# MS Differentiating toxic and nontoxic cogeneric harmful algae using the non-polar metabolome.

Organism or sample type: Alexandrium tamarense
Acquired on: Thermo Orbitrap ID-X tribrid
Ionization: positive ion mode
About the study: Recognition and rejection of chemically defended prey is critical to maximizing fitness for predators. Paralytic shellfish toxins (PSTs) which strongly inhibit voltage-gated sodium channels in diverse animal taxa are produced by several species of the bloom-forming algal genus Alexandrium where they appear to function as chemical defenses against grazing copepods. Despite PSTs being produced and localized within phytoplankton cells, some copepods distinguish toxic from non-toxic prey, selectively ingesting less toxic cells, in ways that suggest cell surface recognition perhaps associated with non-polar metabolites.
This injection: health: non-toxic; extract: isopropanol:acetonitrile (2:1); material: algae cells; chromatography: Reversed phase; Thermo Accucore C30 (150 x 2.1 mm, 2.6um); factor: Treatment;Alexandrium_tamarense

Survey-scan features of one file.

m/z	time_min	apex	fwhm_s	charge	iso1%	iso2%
862.749	7.19	8.1e5	4	1	67	-
173.449	7.19	5.2e5	9	-	-	-
1456.106	7.19	4.5e5	3	1	97	40
867.705	7.19	4.1e5	3	1	58	-
954.776	7.19	3.9e5	6	1	70	-
838.750	7.19	3.2e5	4	-	-	-
1034.817	7.20	1.5e6	4	1	66	21
992.770	7.20	9.0e5	3	1	92	-
413.266	7.20	7.6e5	4	-	-	-
888.765	7.20	4.5e5	3	-	-	-
1471.158	7.20	3.5e5	3	1	81	-
969.694	7.21	2.7e6	3	1	58	22
1048.833	7.21	9.1e5	4	1	83	32
1419.137	7.21	3.7e5	3	1	62	41
1246.359	7.21	3.4e5	3	-	-	-
1229.346	7.22	2.0e6	4	1	120	96
1042.786	7.22	1.4e6	3	1	68	-
1098.849	7.22	1.2e6	3	1	76	41
1243.361	7.22	4.9e5	3	1	87	-
1445.153	7.22	3.3e5	4	1	116	-
1084.833	7.23	2.1e6	4	1	58	25
774.661	7.23	5.2e5	4	-	-	-
1002.755	7.23	3.3e5	4	1	94	-
866.723	7.24	2.6e6	4	1	69	22
1501.967	7.24	1.8e6	4	1	90	41
926.724	7.24	9.2e5	6	1	86	-
912.765	7.24	7.9e5	10	1	77	-
859.622	7.24	5.2e5	3	1	47	-
721.578	7.25	7.9e5	3	1	42	-
1688.306	7.25	6.4e5	3	1	83	-
744.654	7.25	5.4e5	3	1	47	-
1660.354	7.25	3.2e5	2	-	-	-
880.739	7.25	3.1e5	5	-	-	-
894.754	7.26	1.0e6	3	1	36	-
1707.351	7.26	8.2e5	3	1	93	107
1683.350	7.26	6.7e5	3	1	122	81
173.448	7.26	6.2e5	9	-	-	-
909.637	7.26	4.7e5	5	1	72	47
772.685	7.26	3.7e5	3	1	50	-
882.719	7.26	3.4e5	4	1	70	-
961.651	7.26	3.2e5	6	-	-	-
855.648	7.26	3.2e5	4	-	-	-
900.708	7.27	1.8e6	5	1	59	-
1733.366	7.27	1.1e6	3	1	107	89
860.734	7.27	9.6e5	8	1	82	-
1760.385	7.27	9.4e5	3	1	54	-
1738.322	7.27	8.0e5	3	1	104	-
836.734	7.27	7.7e5	4	-	-	-
1764.338	7.27	5.1e5	2	1	72	73
1759.381	7.27	4.6e5	4	-	-	-
904.739	7.27	4.6e5	6	1	44	-
846.657	7.27	3.1e5	4	-	-	-
890.781	7.27	2.9e5	9	-	-	-
914.772	7.27	2.8e5	3	-	-	-
938.781	7.27	1.5e6	4	1	62	-
1712.306	7.27	4.7e5	3	1	106	-
883.622	7.27	4.5e5	5	1	70	-
935.635	7.27	3.9e5	3	-	-	-
820.703	7.27	3.7e5	2	-	-	-
247.167	7.27	3.1e5	4	-	-	-
922.533	7.27	3.0e5	6	-	-	-
775.664	7.27	2.9e5	7	-	-	-
856.739	7.28	1.9e6	3	1	42	-
762.661	7.28	1.3e6	5	1	64	-
870.755	7.28	1.3e6	3	1	75	-
918.755	7.28	1.2e6	4	-	-	-
837.738	7.28	7.2e5	3	-	-	-
279.159	7.28	6.8e5	38	-	-	-
886.750	7.28	6.0e5	6	1	61	-
906.812	7.28	5.6e5	3	1	49	-
930.812	7.28	5.5e5	5	1	57	-
173.449	7.28	5.1e5	5	-	-	-
1811.412	7.28	4.7e5	4	1	117	90
1861.428	7.28	4.7e5	3	1	97	105
996.801	7.28	4.6e5	4	1	75	-
1421.142	7.28	4.6e5	4	-	-	-
1460.173	7.28	3.5e5	3	-	-	-
1841.372	7.28	3.3e5	7	1	72	-
1452.984	7.28	3.2e5	3	1	114	-
1433.152	7.28	2.9e5	6	-	-	-
1405.985	7.28	2.7e5	7	-	-	-
1018.770	7.29	7.6e5	4	1	36	-
791.616	7.29	7.4e5	4	-	-	-
913.711	7.29	5.4e5	4	-	-	-
1063.697	7.29	4.7e5	4	1	60	-
1785.397	7.29	4.5e5	3	1	141	-
1835.412	7.29	3.4e5	7	1	113	-
817.632	7.29	3.4e5	6	-	-	-
944.828	7.29	3.0e5	3	1	85	-
974.818	7.30	1.0e6	3	-	-	-
893.733	7.30	6.9e5	4	-	-	-
1046.817	7.30	6.7e5	3	1	77	-
1913.459	7.30	4.9e5	3	1	128	100
1963.476	7.30	4.2e5	2	1	145	-
1087.821	7.30	3.3e5	4	-	-	-
961.668	7.30	2.9e5	4	1	74	-
812.677	7.31	3.0e6	4	1	55	14
824.713	7.31	2.3e6	3	1	57	18
968.770	7.31	2.0e6	4	1	71	-
838.729	7.31	1.3e6	3	1	60	20
